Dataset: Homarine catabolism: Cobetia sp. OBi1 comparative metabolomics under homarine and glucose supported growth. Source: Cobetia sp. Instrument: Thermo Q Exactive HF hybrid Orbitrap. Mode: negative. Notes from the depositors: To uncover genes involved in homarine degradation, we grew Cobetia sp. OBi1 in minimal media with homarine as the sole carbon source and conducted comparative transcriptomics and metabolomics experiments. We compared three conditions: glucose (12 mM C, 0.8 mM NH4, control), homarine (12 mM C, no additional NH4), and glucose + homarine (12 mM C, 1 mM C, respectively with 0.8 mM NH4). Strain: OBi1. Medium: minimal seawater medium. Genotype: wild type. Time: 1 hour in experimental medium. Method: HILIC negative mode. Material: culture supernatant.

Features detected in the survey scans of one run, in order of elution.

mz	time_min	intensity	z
179.057	13.53	6.9e4	-
98.035	13.53	6.8e4	-
194.940	13.53	6.7e4	-
137.046	13.53	6.6e4	-
112.040	13.53	5.8e4	-
328.926	13.55	1.9e5	-
71.013	13.55	6.9e4	-
180.958	13.55	5.5e4	-
214.081	13.57	2.9e5	-
314.887	13.57	8.4e4	-
135.030	13.57	8.3e4	-
204.089	13.57	8.0e4	-
116.034	13.57	7.1e4	-
94.004	13.57	7.0e4	-
154.062	13.57	5.3e4	-
122.035	13.58	3.2e5	-
149.046	13.58	1.5e5	-
250.948	13.58	1.5e5	-
161.046	13.58	1.4e5	-
96.056	13.58	1.4e5	-
201.078	13.58	1.1e5	-
96.008	13.58	9.3e4	-
222.915	13.58	8.7e4	-
130.040	13.60	3.4e5	-
144.056	13.60	1.6e5	-
216.089	13.60	1.3e5	-
200.094	13.60	9.4e4	-
178.062	13.60	8.5e4	-
122.072	13.60	7.1e4	-
205.073	13.60	6.7e4	-
211.074	13.60	5.8e4	-
293.177	13.61	6.4e4	-
169.051	13.63	5.7e4	-
76.003	13.64	8.6e4	-
151.062	13.64	6.5e4	-
61.036	13.66	6.3e4	-
182.009	13.68	3.1e5	-
196.063	13.68	7.8e4	-
254.920	13.68	6.2e4	-
272.884	13.69	8.7e4	-
212.018	13.69	7.0e4	-
158.016	13.69	5.8e4	-
138.019	13.71	2.1e5	-
94.029	13.71	1.7e5	-
283.002	13.71	8.8e4	-
411.058	13.71	7.9e4	-
104.025	13.71	6.4e4	-
95.975	13.71	5.7e4	-
172.007	13.71	5.4e4	-
61.017	13.72	5.6e4	-
222.008	13.74	1.2e5	-
227.058	13.77	7.5e4	-
128.035	13.77	7.1e4	-
82.960	13.77	6.3e4	-
118.008	13.79	1.9e5	-
146.035	13.79	9.2e4	-
129.091	13.79	9.0e4	-
188.332	13.79	7.2e4	-
142.040	13.79	5.8e4	-
174.067	13.79	5.3e4	-
183.988	13.79	5.1e4	-
262.954	13.80	1.5e5	-
270.940	13.82	1.9e5	-
288.950	13.83	3.6e5	1
200.965	13.83	1.3e5	-
287.954	13.83	1.1e5	-
366.928	13.83	7.4e4	-
209.976	13.85	1.5e5	-
158.934	13.85	1.2e5	-
132.994	13.85	8.9e4	-
110.969	13.85	8.7e4	-
208.937	13.87	9.8e4	-
148.967	13.87	8.9e4	-
214.081	13.88	2.5e5	-
226.003	13.88	7.7e4	-
283.638	13.88	6.5e4	-
348.917	13.88	5.5e4	-
110.035	13.90	1.8e5	-
210.992	13.90	1.0e5	-
185.999	13.90	7.8e4	-
203.094	13.90	7.5e4	-
161.083	13.90	6.7e4	-
184.991	13.91	2.8e5	-
203.056	13.91	9.2e4	-
227.563	13.91	7.8e4	-
136.948	13.91	6.5e4	-
192.332	13.93	1.0e5	-
114.994	13.94	2.8e5	-
312.895	13.94	8.3e4	-
238.892	13.94	7.7e4	-
66.009	13.96	2.1e5	-
270.926	13.96	1.7e5	-
252.915	13.96	1.5e5	-
196.976	13.96	6.3e4	-
135.031	13.96	5.3e4	-
180.981	13.98	1.4e5	-
218.905	13.98	1.1e5	-
289.002	13.98	1.1e5	-
328.965	13.98	9.1e4	-
374.900	13.98	7.0e4	-
213.074	14.03	3.8e5	-
117.928	14.03	1.0e5	-
434.827	14.03	6.8e4	-
96.941	14.04	1.0e5	-
211.281	14.04	8.6e4	-
412.843	14.04	6.3e4	-
79.956	14.06	4.4e5	-
259.840	14.06	3.8e5	-
61.001	14.06	3.2e5	-
136.939	14.06	1.3e5	-
227.563	14.06	1.0e5	-
195.927	14.07	3.9e5	-
196.885	14.07	3.2e5	-
409.002	14.07	3.2e5	-
156.939	14.07	2.8e5	-
176.917	14.07	2.3e5	-
314.877	14.07	1.2e5	-
134.915	14.07	7.2e4	-
506.969	14.07	7.2e4	-
230.013	14.07	5.3e4	-
96.713	14.09	1.2e5	-
97.206	14.09	9.8e4	-
61.027	14.09	9.2e4	-
130.040	14.10	3.7e5	-
152.917	14.10	1.6e5	-
218.886	14.10	1.4e5	-
254.895	14.10	1.3e5	-
116.025	14.10	1.1e5	-
183.067	14.10	1.1e5	-
185.083	14.10	9.9e4	-
61.036	14.10	9.1e4	-
77.969	14.10	9.0e4	-
330.843	14.10	8.8e4	-
154.965	14.10	8.4e4	-
212.874	14.10	8.2e4	-
131.036	14.12	4.2e5	-
118.040	14.12	3.1e5	-
171.067	14.12	2.7e5	-
157.051	14.12	2.6e5	-
189.078	14.12	1.6e5	-
175.062	14.12	1.6e5	-
90.009	14.12	1.6e5	-
89.013	14.12	1.0e5	-
171.139	14.12	9.4e4	-
201.078	14.12	8.1e4	-
135.056	14.12	7.8e4	-
148.051	14.14	4.0e5	-
122.035	14.14	2.9e5	-
172.062	14.14	1.3e5	-
119.061	14.14	9.8e4	-
61.017	14.15	6.5e4	-
528.952	14.17	1.8e5	-
218.945	14.17	1.1e5	-
684.973	14.17	1.1e5	-
218.905	14.17	9.3e4	-
492.881	14.17	6.5e4	-
296.923	14.17	6.4e4	-
336.859	14.18	1.7e5	-
374.900	14.18	9.0e4	-
252.915	14.20	2.7e5	-
270.926	14.20	2.5e5	-
238.892	14.20	1.0e5	-
348.904	14.20	8.0e4	-
283.638	14.20	6.7e4	-
93.017	14.20	5.8e4	-
195.906	14.22	7.2e4	-
115.003	14.22	5.3e4	-
65.013	14.23	4.2e5	-
92.024	14.23	3.5e5	-
107.024	14.23	2.4e5	-
124.051	14.23	2.1e5	-
65.997	14.23	1.8e5	-
160.051	14.23	1.2e5	-
184.063	14.23	9.8e4	-
134.072	14.23	9.7e4	-
312.895	14.23	8.9e4	-
225.090	14.23	8.8e4	-
200.094	14.23	8.7e4	-
89.013	14.23	8.1e4	-
108.039	14.23	7.2e4	-
123.019	14.23	7.0e4	-
156.056	14.23	6.8e4	-
127.050	14.23	5.9e4	-
224.907	14.23	5.8e4	-
272.884	14.25	1.1e5	-
151.051	14.25	5.3e4	-
158.934	14.26	1.6e5	-
406.904	14.26	1.3e5	-
196.063	14.26	6.8e4	-
95.975	14.26	5.2e4	-
192.910	14.28	8.9e4	-
203.056	14.28	6.6e4	-
61.009	14.30	6.3e4	-
227.058	14.30	6.2e4	-
220.936	14.30	6.0e4	-
78.966	14.30	5.2e4	-
243.993	14.31	1.1e5	-
102.055	14.31	8.7e4	-
172.958	14.33	4.2e5	-
154.947	14.34	1.6e5	-
